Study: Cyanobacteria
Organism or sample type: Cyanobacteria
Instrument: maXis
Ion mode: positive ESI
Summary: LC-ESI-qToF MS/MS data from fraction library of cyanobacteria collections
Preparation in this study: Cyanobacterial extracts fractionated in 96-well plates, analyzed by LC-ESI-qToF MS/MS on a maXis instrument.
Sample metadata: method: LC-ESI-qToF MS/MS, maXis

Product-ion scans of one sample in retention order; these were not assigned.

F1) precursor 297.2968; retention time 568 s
- 85.088 ... 89
- 127.079 ... 96
- 158.958 ... 84
- 169.043 ... 85
- 176.940 ... 107
- 179.096 ... 99
- 200.117 ... 106
- 200.204 ... 59
- 214.209 ... 109
- 226.947 ... 188
- 252.916 ... 69
- 254.809 ... 60
- 256.263 ... 999
- 257.031 ... 109
- 257.268 ... 302
- 279.234 ... 75
- 289.690 ... 84
- 297.293 ... 117

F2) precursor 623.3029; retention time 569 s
- 422.247 ... 129
- 459.219 ... 130
- 476.224 ... 124
- 485.228 ... 217
- 486.210 ... 138
- 499.210 ... 194
- 508.293 ... 149
- 513.224 ... 213
- 515.241 ... 140
- 517.249 ... 160
- 535.263 ... 192
- 545.253 ... 999
- 546.258 ... 423
- 564.278 ... 192
- 573.249 ... 377
- 574.254 ... 234
- 605.280 ... 502
- 606.273 ... 171

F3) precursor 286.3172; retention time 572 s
- 165.091 ... 236
- 192.088 ... 328
- 247.053 ... 190
- 275.128 ... 246
- 276.222 ... 225
- 284.292 ... 999
- 284.327 ... 446

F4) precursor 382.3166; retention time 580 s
- 189.161 ... 905
- 196.114 ... 679
- 200.066 ... 848
- 225.165 ... 716
- 231.129 ... 811
- 258.178 ... 848
- 267.178 ... 792
- 283.749 ... 924
- 312.195 ... 698
- 315.188 ... 679
- 324.833 ... 848
- 349.218 ... 999
- 367.238 ... 943
- 367.341 ... 698
- 377.002 ... 905
- 379.231 ... 754
- 380.314 ... 660

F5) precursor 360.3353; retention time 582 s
- 103.051 ... 108
- 105.069 ... 999
- 105.093 ... 102
- 122.095 ... 342
- 122.119 ... 121
- 123.098 ... 104
- 123.115 ... 86
- 144.141 ... 90
- 158.961 ... 180
- 186.192 ... 76
- 193.159 ... 98
- 226.957 ... 123
- 256.262 ... 84
- 263.124 ... 84
- 292.883 ... 82
- 296.228 ... 100
- 297.294 ... 80
- 298.324 ... 131

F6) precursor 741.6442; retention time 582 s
- 152.078 ... 45
- 178.011 ... 52
- 226.952 ... 113
- 262.030 ... 44
- 278.188 ... 40
- 296.053 ... 42
- 316.178 ... 50
- 320.860 ... 40
- 359.220 ... 41
- 382.308 ... 999
- 383.307 ... 310
- 384.312 ... 42
- 420.171 ... 40
- 421.122 ... 49
- 471.293 ... 42
- 671.423 ... 46
- 673.457 ... 43
- 698.361 ... 45

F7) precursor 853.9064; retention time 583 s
- 102.105 ... 108
- 226.945 ... 187
- 227.959 ... 86
- 233.161 ... 97
- 252.856 ... 94
- 262.901 ... 99
- 361.335 ... 90
- 382.311 ... 104
- 405.191 ... 90
- 469.329 ... 92
- 491.365 ... 90
- 494.567 ... 999
- 495.567 ... 759
- 496.573 ... 286
- 505.343 ... 99
- 730.545 ... 110
- 803.580 ... 88
- 851.578 ... 101

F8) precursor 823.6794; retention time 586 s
- 158.962 ... 107
- 252.909 ... 80
- 320.117 ... 69
- 419.313 ... 107
- 423.322 ... 999
- 423.385 ... 78
- 424.322 ... 496
- 424.370 ... 77
- 424.432 ... 82
- 425.329 ... 66
- 428.319 ... 71
- 439.309 ... 74
- 441.323 ... 213
- 442.336 ... 150
- 445.227 ... 70
- 464.350 ... 91
- 465.344 ... 104
- 622.183 ... 71

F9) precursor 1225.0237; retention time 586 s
- 174.936 ... 51
- 244.927 ... 72
- 287.161 ... 66
- 293.118 ... 59
- 350.181 ... 60
- 423.321 ... 999
- 424.324 ... 378
- 430.915 ... 55
- 441.334 ... 228
- 442.329 ... 57
- 464.345 ... 60
- 606.344 ... 52
- 823.661 ... 450
- 824.662 ... 318
- 824.729 ... 71
- 825.670 ... 69
- 940.236 ... 78
- 1184.756 ... 69

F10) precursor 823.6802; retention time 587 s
- 132.989 ... 70
- 243.018 ... 68
- 381.198 ... 60
- 403.845 ... 67
- 415.256 ... 65
- 418.870 ... 79
- 419.301 ... 59
- 422.319 ... 64
- 423.227 ... 59
- 423.320 ... 999
- 424.325 ... 196
- 441.330 ... 157
- 442.339 ... 141
- 464.343 ... 84
- 466.537 ... 116
- 467.529 ... 107
- 641.469 ... 66
- 686.465 ... 84

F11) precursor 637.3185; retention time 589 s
- 226.947 ... 366
- 473.233 ... 336
- 485.233 ... 259
- 487.218 ... 214
- 503.246 ... 227
- 504.241 ... 349
- 519.240 ... 269
- 545.254 ... 665
- 546.260 ... 272
- 549.281 ... 217
- 559.273 ... 999
- 560.272 ... 366
- 566.270 ... 222
- 587.264 ... 272
- 591.251 ... 274
- 605.276 ... 237
- 619.296 ... 401
- 620.291 ... 229

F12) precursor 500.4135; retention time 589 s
- 141.094 ... 200
- 184.891 ... 269
- 203.076 ... 183
- 204.107 ... 171
- 226.950 ... 999
- 229.116 ... 192
- 244.962 ... 183
- 299.030 ... 261
- 362.929 ... 338
- 363.927 ... 192
- 385.763 ... 171
- 386.851 ... 179
- 432.765 ... 220
- 437.119 ... 192
- 472.249 ... 204
- 496.572 ... 188
- 497.362 ... 318
- 497.601 ... 216

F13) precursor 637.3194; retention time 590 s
- 158.963 ... 149
- 460.222 ... 183
- 503.242 ... 345
- 514.242 ... 152
- 532.257 ... 187
- 535.274 ... 156
- 545.255 ... 485
- 546.256 ... 449
- 550.288 ... 154
- 559.270 ... 999
- 560.268 ... 467
- 561.274 ... 142
- 565.278 ... 194
- 574.253 ... 261
- 587.266 ... 463
- 588.268 ... 197
- 619.297 ... 666
- 620.292 ... 375

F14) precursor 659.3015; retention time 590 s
- 131.070 ... 389
- 149.130 ... 465
- 184.058 ... 396
- 226.952 ... 404
- 252.885 ... 473
- 300.246 ... 488
- 315.156 ... 496
- 384.970 ... 420
- 437.323 ... 396
- 465.324 ... 396
- 517.260 ... 450
- 586.140 ... 396
- 599.263 ... 869
- 613.241 ... 999
- 614.387 ... 412
- 627.256 ... 595
- 657.311 ... 404
- 657.436 ... 656

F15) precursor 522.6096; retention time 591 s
- 152.803 ... 429
- 175.107 ... 363
- 184.889 ... 710
- 206.082 ... 429
- 230.132 ... 363
- 250.922 ... 339
- 252.877 ... 628
- 254.142 ... 462
- 270.309 ... 999
- 311.344 ... 371
- 320.868 ... 363
- 367.280 ... 421
- 388.849 ... 396
- 447.259 ... 413
- 455.301 ... 421
- 456.830 ... 454
- 519.358 ... 479
- 520.577 ... 924

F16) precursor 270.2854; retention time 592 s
- 108.079 ... 782
- 154.968 ... 799
- 180.939 ... 672
- 184.888 ... 654
- 209.148 ... 763
- 233.058 ... 727
- 233.140 ... 763
- 246.041 ... 981
- 251.162 ... 818
- 265.226 ... 999

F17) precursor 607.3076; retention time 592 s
- 219.019 ... 399
- 263.126 ... 455
- 265.096 ... 383
- 432.210 ... 392
- 432.243 ... 416
- 433.245 ... 455
- 460.220 ... 368
- 460.264 ... 448
- 461.233 ... 432
- 487.248 ... 999
- 547.269 ... 975
- 548.272 ... 495
- 575.262 ... 599
- 576.379 ... 879
- 579.288 ... 416
- 587.421 ... 448
- 604.353 ... 448
- 604.431 ... 559

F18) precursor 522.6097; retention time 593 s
- 158.958 ... 314
- 169.192 ... 321
- 225.030 ... 343
- 268.304 ... 386
- 270.312 ... 999
- 283.195 ... 379
- 306.892 ... 335
- 320.867 ... 751
- 347.345 ... 306
- 435.284 ... 343
- 461.748 ... 365
- 464.519 ... 335
- 501.875 ... 438
- 519.337 ... 350
- 519.844 ... 503
- 520.370 ... 474
- 520.581 ... 408
- 520.632 ... 372

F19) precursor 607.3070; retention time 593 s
- 141.037 ... 439
- 165.121 ... 448
- 184.893 ... 457
- 270.313 ... 431
- 285.121 ... 448
- 355.066 ... 457
- 447.250 ... 543
- 448.189 ... 422
- 461.241 ... 999
- 488.280 ... 465
- 512.737 ... 448
- 547.266 ... 948
- 548.271 ... 887
- 570.387 ... 457
- 604.415 ... 741
- 605.383 ... 577
- 605.421 ... 612
- 605.476 ... 560

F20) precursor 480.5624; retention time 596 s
- 145.939 ... 802
- 157.012 ... 642
- 185.026 ... 678
- 254.266 ... 660
- 270.318 ... 749
- 309.003 ... 696
- 347.098 ... 642
- 349.274 ... 642
- 397.155 ... 785
- 419.372 ... 999
- 435.318 ... 892
- 442.026 ... 838
- 442.838 ... 642
- 451.132 ... 713
- 478.532 ... 713

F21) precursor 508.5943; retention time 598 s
- 158.968 ... 782
- 173.963 ... 732
- 250.191 ... 616
- 251.133 ... 899
- 253.137 ... 683
- 256.297 ... 915
- 271.102 ... 732
- 277.182 ... 899
- 306.896 ... 666
- 349.210 ... 666
- 373.212 ... 999
- 397.236 ... 915
- 414.782 ... 932
- 450.780 ... 666
- 477.291 ... 799
- 481.256 ... 716
- 505.387 ... 683
- 506.560 ... 799

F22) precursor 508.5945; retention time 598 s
- 225.123 ... 421
- 226.943 ... 431
- 254.145 ... 662
- 257.284 ... 547
- 270.321 ... 442
- 271.316 ... 400
- 280.209 ... 536
- 282.312 ... 452
- 306.907 ... 442
- 307.183 ... 431
- 313.265 ... 452
- 325.224 ... 442
- 413.835 ... 463
- 441.326 ... 452
- 470.174 ... 463
- 505.786 ... 610
- 506.336 ... 642
- 506.392 ... 999

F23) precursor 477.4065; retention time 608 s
- 249.113 ... 419
- 249.147 ... 464
- 256.304 ... 464
- 272.159 ... 330
- 284.967 ... 366
- 312.293 ... 518
- 342.279 ... 410
- 366.899 ... 401
- 383.245 ... 366
- 396.108 ... 312
- 432.342 ... 428
- 438.336 ... 518
- 439.343 ... 410
- 455.348 ... 375
- 474.296 ... 490
- 475.180 ... 428
- 475.332 ... 999
- 475.814 ... 553

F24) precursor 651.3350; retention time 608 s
- 173.138 ... 322
- 226.952 ... 730
- 279.148 ... 333
- 375.211 ... 414
- 399.200 ... 317
- 446.902 ... 355
- 485.230 ... 355
- 508.287 ... 322
- 515.890 ... 414
- 531.227 ... 371
- 559.267 ... 999
- 560.274 ... 559
- 587.267 ... 430
- 588.268 ... 435
- 633.306 ... 945
- 635.312 ... 397
- 647.406 ... 344
- 648.721 ... 333

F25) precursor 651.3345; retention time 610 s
- 226.949 ... 263
- 286.161 ... 244
- 359.201 ... 244
- 399.212 ... 240
- 459.230 ... 213
- 488.259 ... 213
- 550.280 ... 244
- 559.270 ... 999
- 559.414 ... 209
- 560.267 ... 519
- 576.286 ... 221
- 587.265 ... 267
- 588.269 ... 407
- 633.300 ... 500
- 634.305 ... 395
- 648.460 ... 275
- 649.381 ... 248
- 649.456 ... 449

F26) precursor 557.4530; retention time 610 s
- 175.115 ... 627
- 227.236 ... 639
- 251.168 ... 592
- 285.310 ... 557
- 336.946 ... 604
- 377.330 ... 569
- 389.246 ... 488
- 489.324 ... 534
- 490.355 ... 523
- 491.330 ... 662
- 493.043 ... 511
- 493.131 ... 511
- 547.162 ... 546
- 553.882 ... 557
- 554.140 ... 488
- 554.871 ... 732
- 555.358 ... 999
- 555.435 ... 569

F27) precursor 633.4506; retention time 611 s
- 158.967 ... 239
- 161.101 ... 297
- 200.033 ... 249
- 226.951 ... 387
- 250.151 ... 249
- 251.162 ... 249
- 276.163 ... 249
- 314.285 ... 249
- 321.166 ... 999
- 338.204 ... 287
- 362.927 ... 999
- 377.188 ... 468
- 378.191 ... 416
- 379.200 ... 239
- 382.837 ... 249
- 430.909 ... 497
- 531.957 ... 297
- 630.331 ... 268

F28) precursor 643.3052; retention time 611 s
- 158.963 ... 742
- 165.119 ... 697
- 181.100 ... 711
- 191.066 ... 681
- 203.062 ... 681
- 226.949 ... 803
- 279.095 ... 893
- 313.276 ... 878
- 362.945 ... 999
- 388.849 ... 651
- 439.160 ... 818
- 442.870 ... 697
- 494.560 ... 969
- 527.201 ... 954
- 539.253 ... 772
- 579.873 ... 697
- 641.221 ... 681
- 641.280 ... 666

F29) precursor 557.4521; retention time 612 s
- 205.083 ... 854
- 220.935 ... 644
- 264.187 ... 526
- 273.158 ... 683
- 288.919 ... 605
- 292.907 ... 631
- 297.181 ... 552
- 344.293 ... 815
- 366.072 ... 565
- 375.739 ... 539
- 415.777 ... 526
- 426.403 ... 539
- 428.210 ... 578
- 441.361 ... 552
- 451.229 ... 565
- 554.866 ... 723
- 555.331 ... 999
- 555.430 ... 565

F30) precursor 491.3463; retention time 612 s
- 226.949 ... 271
- 234.110 ... 294
- 242.280 ... 999
- 270.310 ... 312
- 305.125 ... 243
- 306.304 ... 248
- 311.840 ... 237
- 352.798 ... 254
- 354.205 ... 225
- 356.907 ... 243
- 362.180 ... 231
- 397.333 ... 248
- 414.268 ... 237
- 453.782 ... 243
- 469.109 ... 231
- 473.316 ... 439
- 474.314 ... 294
- 489.805 ... 491

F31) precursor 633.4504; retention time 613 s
- 135.005 ... 202
- 152.044 ... 234
- 158.960 ... 642
- 165.160 ... 194
- 226.948 ... 781
- 236.170 ... 194
- 313.272 ... 785
- 313.310 ... 198
- 321.166 ... 999
- 322.171 ... 321
- 362.924 ... 634
- 377.190 ... 555
- 378.200 ... 198
- 430.910 ... 741
- 495.302 ... 309
- 496.291 ... 214
- 564.352 ... 230
- 629.489 ... 305

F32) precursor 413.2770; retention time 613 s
- 141.141 ... 235
- 147.112 ... 277
- 189.013 ... 529
- 199.144 ... 301
- 205.194 ... 241
- 208.003 ... 307
- 277.086 ... 277
- 280.342 ... 211
- 311.256 ... 247
- 364.957 ... 259
- 365.337 ... 247
- 371.155 ... 487
- 372.182 ... 217
- 395.359 ... 247
- 410.250 ... 283
- 410.472 ... 999
- 411.263 ... 277
- 411.477 ... 704

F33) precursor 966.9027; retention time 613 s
- 263.130 ... 44
- 288.252 ... 44
- 329.241 ... 47
- 332.815 ... 48
- 358.171 ... 50
- 413.270 ... 50
- 492.552 ... 46
- 494.417 ... 47
- 494.565 ... 999
- 494.655 ... 60
- 495.296 ... 410
- 495.569 ... 515
- 496.301 ... 222
- 496.558 ... 87
- 497.568 ... 72
- 498.927 ... 59
- 639.304 ... 48
- 644.293 ... 79

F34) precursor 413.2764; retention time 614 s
- 109.099 ... 346
- 117.958 ... 352
- 159.114 ... 288
- 189.022 ... 340
- 213.165 ... 327
- 216.936 ... 288
- 301.138 ... 698
- 302.135 ... 288
- 333.277 ... 282
- 344.787 ... 295
- 351.181 ... 333
- 356.298 ... 378
- 357.133 ... 288
- 396.413 ... 327
- 410.476 ... 858
- 411.299 ... 833
- 411.341 ... 307
- 411.474 ... 999

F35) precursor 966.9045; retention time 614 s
- 158.962 ... 125
- 161.015 ... 71
- 226.950 ... 137
- 288.929 ... 65
- 291.886 ... 74
- 327.222 ... 69
- 401.258 ... 88
- 424.896 ... 74
- 492.340 ... 70
- 492.419 ... 70
- 492.671 ... 84
- 494.347 ... 66
- 494.565 ... 999
- 495.295 ... 264
- 495.570 ... 340
- 496.303 ... 191
- 496.566 ... 98
- 583.179 ... 66

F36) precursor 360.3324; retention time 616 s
- 158.962 ... 999
- 175.086 ... 304
- 195.037 ... 456
- 226.951 ... 919
- 227.957 ... 261
- 320.218 ... 304
- 333.110 ... 384
- 358.273 ... 377
- 358.390 ... 326

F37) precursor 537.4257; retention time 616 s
- 194.059 ... 163
- 248.956 ... 177
- 282.282 ... 203
- 284.294 ... 174
- 285.293 ... 206
- 290.806 ... 177
- 306.893 ... 159
- 313.268 ... 156
- 318.791 ... 152
- 320.874 ... 163
- 336.939 ... 199
- 343.827 ... 152
- 495.297 ... 999
- 496.295 ... 203
- 497.347 ... 177
- 513.324 ... 159
- 534.429 ... 185
- 535.354 ... 185

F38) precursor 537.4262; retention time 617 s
- 145.098 ... 354
- 158.960 ... 375
- 184.028 ... 368
- 192.100 ... 694
- 204.115 ... 423
- 232.936 ... 340
- 245.161 ... 375
- 283.115 ... 403
- 313.268 ... 326
- 360.314 ... 326
- 400.895 ... 396
- 401.940 ... 361
- 404.914 ... 382
- 466.323 ... 347
- 491.360 ... 368
- 495.298 ... 999
- 496.293 ... 368
- 497.317 ... 333

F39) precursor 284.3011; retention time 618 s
- 137.134 ... 472
- 211.055 ... 318
- 216.918 ... 381
- 228.892 ... 391
- 262.884 ... 399
- 265.262 ... 436
- 266.190 ... 527
- 266.279 ... 999
- 269.274 ... 327
- 282.279 ... 345

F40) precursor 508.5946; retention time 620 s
- 142.024 ... 311
- 184.891 ... 333
- 251.130 ... 437
- 252.880 ... 296
- 256.301 ... 999
- 270.316 ... 377
- 288.918 ... 303
- 294.930 ... 318
- 336.262 ... 533
- 361.383 ... 451
- 376.336 ... 348
- 426.492 ... 370
- 448.184 ... 385
- 451.796 ... 363
- 490.415 ... 400
- 505.337 ... 370
- 506.191 ... 318
- 506.556 ... 392

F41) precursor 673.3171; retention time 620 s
- 191.062 ... 299
- 249.103 ... 309
- 283.161 ... 274
- 338.341 ... 999
- 339.346 ... 578
- 415.211 ... 279
- 436.913 ... 325
- 510.205 ... 380
- 527.205 ... 979
- 528.200 ... 502
- 542.224 ... 537
- 599.271 ... 421
- 610.242 ... 360
- 629.233 ... 279
- 642.275 ... 679
- 643.279 ... 745
- 644.286 ... 330
- 671.440 ... 360

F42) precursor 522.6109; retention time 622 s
- 181.952 ... 500
- 184.885 ... 451
- 227.176 ... 432
- 249.191 ... 442
- 270.316 ... 826
- 288.914 ... 451
- 313.173 ... 528
- 313.271 ... 720
- 320.857 ... 999
- 333.244 ... 471
- 388.851 ... 711
- 466.078 ... 576
- 481.275 ... 500
- 482.287 ... 451
- 488.329 ... 461
- 505.393 ... 979
- 520.579 ... 548
- 520.800 ... 451

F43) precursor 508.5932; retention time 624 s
- 158.963 ... 630
- 184.885 ... 535
- 217.161 ... 488
- 256.301 ... 964
- 257.302 ... 523
- 269.303 ... 488
- 270.319 ... 571
- 282.332 ... 488
- 284.295 ... 523
- 306.894 ... 654
- 389.304 ... 535
- 414.778 ... 571
- 441.301 ... 940
- 451.799 ... 999
- 460.791 ... 738
- 463.079 ... 559
- 489.460 ... 785
- 492.419 ... 571

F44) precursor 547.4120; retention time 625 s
- 147.117 ... 77
- 165.019 ... 81
- 174.068 ... 88
- 193.012 ... 624
- 202.073 ... 79
- 219.900 ... 82
- 267.161 ... 77
- 305.137 ... 999
- 306.140 ... 233
- 307.144 ... 86
- 323.148 ... 210
- 433.803 ... 88
- 445.786 ... 77
- 506.009 ... 96
- 544.427 ... 96
- 544.587 ... 79
- 545.286 ... 79
- 545.369 ... 202

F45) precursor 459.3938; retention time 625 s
- 184.885 ... 448
- 226.948 ... 540
- 242.922 ... 517
- 267.168 ... 482
- 320.865 ... 551
- 321.865 ... 436
- 346.789 ... 563
- 372.155 ... 425
- 374.871 ... 425
- 378.103 ... 494
- 393.221 ... 585
- 439.827 ... 528
- 443.327 ... 505
- 449.826 ... 563
- 457.311 ... 999

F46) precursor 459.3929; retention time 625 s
- 105.069 ... 257
- 141.075 ... 395
- 146.854 ... 340
- 152.044 ... 250
- 158.962 ... 631
- 184.887 ... 999
- 258.940 ... 264
- 306.900 ... 333
- 320.860 ... 326
- 359.918 ... 257
- 360.322 ... 375
- 375.839 ... 333
- 412.843 ... 250
- 417.299 ... 257
- 420.881 ... 347
- 425.196 ... 312
- 444.322 ... 298
- 457.315 ... 590

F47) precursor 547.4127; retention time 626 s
- 151.076 ... 108
- 193.011 ... 437
- 211.027 ... 104
- 213.118 ... 97
- 234.040 ... 95
- 266.076 ... 122
- 284.839 ... 101
- 305.137 ... 999
- 306.139 ... 122
- 323.151 ... 241
- 323.181 ... 99
- 324.151 ... 108
- 347.168 ... 91
- 402.212 ... 93
- 435.295 ... 112
- 456.844 ... 99
- 537.355 ... 110
- 545.371 ... 125

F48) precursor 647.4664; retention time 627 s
- 158.958 ... 148
- 277.178 ... 231
- 313.270 ... 317
- 315.329 ... 151
- 335.184 ... 999
- 335.348 ... 148
- 336.187 ... 303
- 377.238 ... 140
- 391.209 ... 534
- 392.209 ... 191
- 442.861 ... 271
- 549.437 ... 171
- 619.300 ... 143
- 620.286 ... 183
- 644.289 ... 223
- 644.441 ... 206
- 645.289 ... 368
- 645.493 ... 200

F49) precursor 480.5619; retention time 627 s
- 133.099 ... 728
- 165.086 ... 914
- 191.066 ... 745
- 206.998 ... 711
- 226.958 ... 660
- 228.270 ... 779
- 229.275 ... 626
- 234.150 ... 677
- 242.281 ... 830
- 244.290 ... 999
- 284.346 ... 999
- 396.251 ... 898
- 435.111 ... 830
- 441.296 ... 948
- 465.255 ... 677
- 477.364 ... 728
- 478.555 ... 745

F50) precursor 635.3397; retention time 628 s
- 158.963 ... 180
- 226.948 ... 333
- 362.924 ... 100
- 430.912 ... 177
- 433.242 ... 103
- 447.221 ... 131
- 460.226 ... 164
- 461.234 ... 219
- 474.243 ... 101
- 535.264 ... 131
- 536.280 ... 151
- 561.286 ... 999
- 562.286 ... 641
- 563.300 ... 435
- 564.302 ... 141
- 569.383 ... 99
- 607.292 ... 128
- 633.425 ... 257

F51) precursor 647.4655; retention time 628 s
- 158.962 ... 639
- 178.131 ... 245
- 211.058 ... 274
- 226.948 ... 269
- 238.898 ... 255
- 271.208 ... 240
- 287.139 ... 250
- 313.279 ... 245
- 335.182 ... 999
- 336.187 ... 269
- 342.199 ... 245
- 389.301 ... 255
- 391.212 ... 360
- 444.868 ... 336
- 446.902 ... 283
- 612.449 ... 264
- 644.293 ... 250
- 645.415 ... 245

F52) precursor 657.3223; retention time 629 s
- 137.004 ... 758
- 161.058 ... 734
- 215.108 ... 554
- 221.113 ... 662
- 226.948 ... 830
- 230.927 ... 638
- 235.126 ... 614
- 269.150 ... 590
- 327.731 ... 674
- 362.930 ... 554
- 403.243 ... 578
- 456.825 ... 674
- 465.242 ... 542
- 468.778 ... 662
- 524.819 ... 999
- 622.370 ... 590
- 655.415 ... 674
- 655.457 ... 782

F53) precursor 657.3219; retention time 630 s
- 184.901 ... 896
- 226.951 ... 597
- 235.131 ... 528
- 252.868 ... 563
- 311.088 ... 505
- 383.892 ... 494
- 401.229 ... 540
- 434.293 ... 528
- 452.930 ... 528
- 456.842 ... 999
- 466.535 ... 528
- 478.331 ... 608
- 502.952 ... 494
- 522.246 ... 505
- 586.288 ... 563
- 588.416 ... 505
- 620.404 ... 528
- 655.456 ... 873

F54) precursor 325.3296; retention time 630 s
- 158.962 ... 113
- 204.172 ... 99
- 209.128 ... 57
- 239.877 ... 92
- 267.288 ... 71
- 283.880 ... 54
- 284.294 ... 999
- 285.296 ... 165
- 286.302 ... 103
- 310.895 ... 66

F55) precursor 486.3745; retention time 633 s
- 149.018 ... 594
- 158.958 ... 695
- 173.096 ... 550
- 184.885 ... 536
- 199.107 ... 594
- 226.950 ... 999
- 256.298 ... 579
- 263.120 ... 782
- 277.172 ... 767
- 319.794 ... 579
- 375.207 ... 536
- 395.150 ... 550
- 484.306 ... 724
- 484.532 ... 550
- 484.563 ... 637

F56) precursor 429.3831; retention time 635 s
- 107.085 ... 107
- 133.101 ... 80
- 135.114 ... 74
- 142.074 ... 73
- 149.131 ... 60
- 158.962 ... 254
- 173.131 ... 77
- 202.158 ... 52
- 222.975 ... 52
- 226.951 ... 999
- 241.139 ... 58
- 294.936 ... 70
- 303.267 ... 60
- 362.930 ... 72
- 385.356 ... 56
- 411.361 ... 104
- 427.299 ... 109
- 427.351 ... 121

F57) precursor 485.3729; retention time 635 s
- 158.963 ... 415
- 172.128 ... 471
- 187.051 ... 640
- 208.057 ... 629
- 219.057 ... 449
- 226.951 ... 483
- 267.217 ... 415
- 312.986 ... 415
- 351.043 ... 471
- 353.797 ... 539
- 429.367 ... 516
- 429.417 ... 449
- 432.276 ... 460
- 444.817 ... 539
- 447.061 ... 449
- 482.318 ... 471
- 482.565 ... 999
- 482.808 ... 539

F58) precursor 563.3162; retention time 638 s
- 158.963 ... 450
- 209.130 ... 227
- 226.949 ... 999
- 227.957 ... 213
- 294.941 ... 295
- 340.128 ... 213
- 362.925 ... 830
- 430.915 ... 563
- 433.196 ... 309
- 435.254 ... 494
- 436.258 ... 360
- 447.218 ... 487
- 509.233 ... 206
- 517.257 ... 278
- 534.257 ... 415
- 535.264 ... 858
- 535.302 ... 813
- 561.404 ... 213

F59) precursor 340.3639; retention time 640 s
- 113.132 ... 313
- 125.130 ... 272
- 142.120 ... 320
- 185.102 ... 245
- 185.885 ... 360
- 201.005 ... 374
- 241.241 ... 306
- 255.260 ... 279
- 282.269 ... 238
- 303.299 ... 313
- 321.295 ... 353
- 321.319 ... 299
- 321.359 ... 279
- 336.041 ... 251
- 338.189 ... 251
- 338.344 ... 999

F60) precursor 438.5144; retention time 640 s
- 145.096 ... 553
- 184.888 ... 630
- 226.942 ... 661
- 243.289 ... 599
- 293.896 ... 599
- 362.342 ... 492
- 371.162 ... 799
- 384.372 ... 614
- 392.338 ... 584
- 419.387 ... 676
- 423.416 ... 553
- 436.383 ... 999
- 436.488 ... 492

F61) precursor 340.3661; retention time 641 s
- 95.081 ... 100
- 111.110 ... 115
- 121.100 ... 97
- 136.115 ... 115
- 148.807 ... 122
- 149.135 ... 140
- 156.093 ... 122
- 162.904 ... 110
- 166.162 ... 145
- 177.162 ... 145
- 184.885 ... 120
- 240.237 ... 100
- 252.261 ... 100
- 254.243 ... 95
- 301.212 ... 125
- 304.315 ... 100
- 321.305 ... 122
- 338.335 ... 999

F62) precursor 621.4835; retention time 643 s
- 149.130 ... 697
- 154.063 ... 639
- 158.958 ... 639
- 177.122 ... 511
- 184.885 ... 558
- 200.948 ... 500
- 215.086 ... 488
- 226.948 ... 872
- 235.131 ... 511
- 268.311 ... 639
- 283.319 ... 581
- 340.356 ... 581
- 420.889 ... 546
- 506.219 ... 534
- 577.769 ... 523
- 618.425 ... 906
- 619.340 ... 627
- 619.427 ... 999

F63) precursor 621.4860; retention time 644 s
- 215.090 ... 333
- 225.117 ... 270
- 309.202 ... 253
- 311.291 ... 258
- 323.095 ... 276
- 336.931 ... 304
- 352.794 ... 316
- 395.446 ... 281
- 461.227 ... 253
- 464.091 ... 299
- 498.808 ... 367
- 511.220 ... 299
- 552.832 ... 362
- 561.276 ... 500
- 584.886 ... 316
- 589.409 ... 247
- 608.935 ... 258
- 619.455 ... 999

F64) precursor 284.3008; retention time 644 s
- 55.060 ... 999
- 109.101 ... 805
- 123.110 ... 564
- 221.156 ... 805
- 222.865 ... 790
- 224.123 ... 757
- 239.171 ... 854
- 256.097 ... 644
- 259.898 ... 741
- 282.242 ... 580

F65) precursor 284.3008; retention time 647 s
- 103.071 ... 807
- 135.113 ... 942
- 148.938 ... 692
- 182.049 ... 884
- 192.869 ... 846
- 205.108 ... 807
- 216.912 ... 826
- 218.060 ... 730
- 233.900 ... 999
- 244.893 ... 980

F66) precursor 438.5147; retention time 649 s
- 149.166 ... 640
- 177.131 ... 707
- 190.901 ... 595
- 214.247 ... 999
- 215.259 ... 662
- 240.271 ... 617
- 242.288 ... 741
- 252.873 ... 573
- 270.310 ... 561
- 362.931 ... 505
- 371.171 ... 965
- 373.159 ... 528
- 394.304 ... 617
- 399.403 ... 662
- 400.350 ... 528
- 410.388 ... 685
- 420.383 ... 573
- 427.341 ... 550

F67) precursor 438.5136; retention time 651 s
- 161.986 ... 673
- 163.148 ... 564
- 180.104 ... 485
- 186.219 ... 485
- 186.879 ... 425
- 191.181 ... 475
- 214.256 ... 396
- 226.954 ... 505
- 242.281 ... 762
- 243.279 ... 999
- 270.316 ... 396
- 315.159 ... 554
- 322.866 ... 475
- 371.160 ... 415
- 397.805 ... 524
- 402.251 ... 425
- 427.826 ... 396
- 436.194 ... 415

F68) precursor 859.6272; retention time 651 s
- 226.948 ... 158
- 388.849 ... 75
- 430.910 ... 68
- 438.500 ... 482
- 439.510 ... 216
- 441.197 ... 69
- 441.295 ... 999
- 442.301 ... 403
- 456.838 ... 69
- 465.245 ... 89
- 466.529 ... 132
- 474.430 ... 68
- 501.372 ... 72
- 527.110 ... 68
- 536.865 ... 68
- 715.803 ... 69
- 740.734 ... 68
- 796.770 ... 75

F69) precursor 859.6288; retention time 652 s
- 107.084 ... 107
- 205.120 ... 84
- 226.948 ... 180
- 227.966 ... 83
- 335.187 ... 122
- 430.907 ... 98
- 438.503 ... 634
- 439.507 ... 189
- 440.506 ... 117
- 441.297 ... 999
- 442.304 ... 547
- 443.298 ... 240
- 501.368 ... 86
- 508.582 ... 86
- 533.380 ... 86
- 675.462 ... 88
- 719.853 ... 121
- 721.535 ... 83

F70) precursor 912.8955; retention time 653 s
- 158.966 ... 104
- 184.917 ... 88
- 201.050 ... 92
- 217.118 ... 97
- 226.950 ... 111
- 242.944 ... 79
- 276.937 ... 82
- 295.143 ... 79
- 304.895 ... 85
- 342.237 ... 82
- 362.925 ... 148
- 423.281 ... 79
- 481.545 ... 110
- 494.565 ... 999
- 495.370 ... 90
- 495.568 ... 467
- 909.562 ... 138
- 910.614 ... 90

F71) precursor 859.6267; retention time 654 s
- 207.098 ... 96
- 226.951 ... 351
- 242.929 ... 100
- 243.936 ... 96
- 341.121 ... 113
- 430.920 ... 150
- 438.504 ... 311
- 440.504 ... 127
- 441.296 ... 999
- 441.888 ... 109
- 442.298 ... 499
- 443.301 ... 238
- 472.249 ... 119
- 553.451 ... 98
- 585.244 ... 98
- 624.845 ... 107
- 667.170 ... 100
- 794.489 ... 98

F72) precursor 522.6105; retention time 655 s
- 161.095 ... 256
- 184.887 ... 614
- 252.881 ... 375
- 270.313 ... 893
- 271.233 ... 248
- 271.321 ... 411
- 285.128 ... 234
- 320.860 ... 610
- 330.843 ... 349
- 388.847 ... 504
- 397.440 ... 239
- 442.281 ... 270
- 442.337 ... 230
- 452.959 ... 318
- 489.804 ... 243
- 520.349 ... 296
- 520.516 ... 283
- 520.579 ... 999

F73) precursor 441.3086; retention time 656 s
- 438.503 ... 999
- 439.505 ... 701

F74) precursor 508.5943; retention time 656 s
- 226.951 ... 285
- 255.292 ... 243
- 256.300 ... 323
- 257.297 ... 252
- 264.921 ... 219
- 268.301 ... 243
- 270.307 ... 233
- 289.816 ... 228
- 306.893 ... 319
- 354.812 ... 276
- 374.232 ... 247
- 389.316 ... 243
- 441.296 ... 999
- 442.300 ... 423
- 492.541 ... 281
- 505.414 ... 228
- 506.345 ... 261
- 506.567 ... 452
